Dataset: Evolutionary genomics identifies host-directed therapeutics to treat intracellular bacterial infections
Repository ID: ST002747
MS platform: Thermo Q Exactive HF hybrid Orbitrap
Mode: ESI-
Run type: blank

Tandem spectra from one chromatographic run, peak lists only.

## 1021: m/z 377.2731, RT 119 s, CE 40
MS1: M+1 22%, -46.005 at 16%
54.9286  51, 109.0885  60, 113.9413  53, 212.1189  54, 220.8554  54, 301.7761  100, 301.8116  57

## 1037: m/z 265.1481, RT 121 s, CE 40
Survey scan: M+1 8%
51.0618  6, 96.9590  100, 182.9843  6, 265.1481  77

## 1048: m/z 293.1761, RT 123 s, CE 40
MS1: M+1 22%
50.9893  7, 53.9138  8, 96.9593  28, 112.9443  9, 136.0888  31, 177.0909  12, 192.1149  24, 193.1592  74, 220.1461  50, 221.1552  100, 236.1054  66, 249.1868  23, 274.8816  12, 293.1782  68

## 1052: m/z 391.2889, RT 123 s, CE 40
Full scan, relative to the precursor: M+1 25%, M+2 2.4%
59.0125  100, 114.8595  2, 301.8036  3

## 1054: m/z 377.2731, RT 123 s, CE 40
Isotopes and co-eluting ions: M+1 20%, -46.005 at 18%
51.8120  38, 53.1018  44, 60.0372  42, 112.4248  47, 159.6666  48, 301.7884  100

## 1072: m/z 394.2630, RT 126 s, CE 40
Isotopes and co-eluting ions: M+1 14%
51.9172  35, 61.9873  100, 190.8577  30, 210.1730  33, 278.0859  38, 301.7841  47

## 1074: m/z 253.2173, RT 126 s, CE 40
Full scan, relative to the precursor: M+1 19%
63.0487  2, 253.2173  100

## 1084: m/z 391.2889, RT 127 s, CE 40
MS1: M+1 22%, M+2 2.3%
59.0125  100, 191.5101  2, 301.7790  2

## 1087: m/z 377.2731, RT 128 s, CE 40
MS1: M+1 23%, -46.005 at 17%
65.5185  60, 124.9937  64, 180.4607  71, 246.2200  84, 301.7838  100

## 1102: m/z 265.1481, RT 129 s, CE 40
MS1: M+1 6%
96.9589  95, 113.8697  6, 118.1398  7, 209.1354  7, 224.8596  6, 265.1483  100

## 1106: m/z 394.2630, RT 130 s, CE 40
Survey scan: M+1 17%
59.0125  23, 61.9872  100, 89.0206  21, 301.7695  37, 301.8082  36, 325.0577  25, 360.3485  26

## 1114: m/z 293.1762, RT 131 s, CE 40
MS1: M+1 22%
83.8736  10, 96.9592  34, 136.0887  41, 177.0923  15, 192.1149  43, 193.1590  81, 220.1463  71, 221.1544  100, 236.1052  73, 249.1861  23, 274.8813  22, 293.1772  69

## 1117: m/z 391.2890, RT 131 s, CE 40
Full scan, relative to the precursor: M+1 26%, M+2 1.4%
59.0125  100, 301.7872  4

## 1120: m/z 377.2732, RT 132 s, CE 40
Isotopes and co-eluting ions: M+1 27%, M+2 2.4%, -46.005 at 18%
61.0537  61, 63.3808  53, 64.9528  54, 66.5315  49, 74.3056  55, 86.3813  52, 120.1730  52, 129.6846  49, 238.5574  57, 301.7961  100

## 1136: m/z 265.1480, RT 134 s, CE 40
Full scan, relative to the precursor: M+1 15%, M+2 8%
92.5030  6, 96.9589  100, 97.3416  6, 98.3983  6, 99.7715  7, 189.3783  6, 265.1479  86

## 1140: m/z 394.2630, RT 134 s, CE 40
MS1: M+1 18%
52.8981  37, 61.9872  100, 98.0197  34, 165.0858  35, 301.7839  62, 392.3202  43

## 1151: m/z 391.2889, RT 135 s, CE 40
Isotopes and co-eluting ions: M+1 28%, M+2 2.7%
59.0125  100, 106.0283  2, 301.7976  4, 379.7349  2

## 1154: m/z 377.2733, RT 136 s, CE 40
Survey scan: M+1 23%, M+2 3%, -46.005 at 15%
60.3953  53, 69.5400  61, 94.9568  60, 120.3503  60, 301.7833  100, 372.8136  63

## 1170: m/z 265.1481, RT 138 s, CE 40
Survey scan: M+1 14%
96.9589  98, 142.0601  6, 239.1940  7, 265.1482  100

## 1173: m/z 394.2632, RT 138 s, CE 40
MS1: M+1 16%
61.9874  100, 81.8806  34, 124.0050  36, 141.8471  32, 215.2513  33, 301.8035  69

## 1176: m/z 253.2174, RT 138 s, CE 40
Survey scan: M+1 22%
90.1204  2, 253.2172  100

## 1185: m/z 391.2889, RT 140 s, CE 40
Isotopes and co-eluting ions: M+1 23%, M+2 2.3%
59.0125  100, 301.8006  3

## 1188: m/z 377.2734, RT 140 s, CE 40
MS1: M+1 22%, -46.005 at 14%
88.0089  42, 301.7888  100, 317.3459  45, 343.8932  43

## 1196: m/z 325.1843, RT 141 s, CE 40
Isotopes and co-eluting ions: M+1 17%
55.8819  7, 65.7846  6, 66.2105  5, 75.7408  6, 76.7316  6, 107.1991  6, 127.6173  5, 130.4105  6, 165.3162  6, 183.0109  26, 196.3869  6, 301.7970  8, 325.1845  100

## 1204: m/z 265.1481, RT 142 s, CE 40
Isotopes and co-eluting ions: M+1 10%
55.6805  6, 63.3084  6, 73.2088  6, 75.3399  6, 96.4210  6, 96.9590  100, 265.1477  89

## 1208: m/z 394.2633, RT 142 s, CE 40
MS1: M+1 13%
59.3676  31, 59.8616  34, 61.9872  100, 77.8514  32, 136.8005  40, 215.0352  40, 301.8040  52, 302.4831  36, 356.6450  36

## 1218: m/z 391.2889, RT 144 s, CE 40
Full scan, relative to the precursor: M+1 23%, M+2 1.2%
59.0125  100, 182.1804  2, 301.7997  3

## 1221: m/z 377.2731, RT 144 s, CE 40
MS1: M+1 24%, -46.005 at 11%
68.9828  62, 103.9326  55, 234.9869  62, 301.7898  100

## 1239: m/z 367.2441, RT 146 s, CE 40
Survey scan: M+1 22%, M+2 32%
59.0127  79, 80.9747  43, 146.1685  42, 170.1590  43, 188.0618  45, 202.9859  52, 301.7918  100

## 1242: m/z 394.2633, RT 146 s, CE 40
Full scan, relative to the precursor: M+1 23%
61.9873  100, 129.9397  32, 232.8860  28, 301.7832  48, 326.1931  25
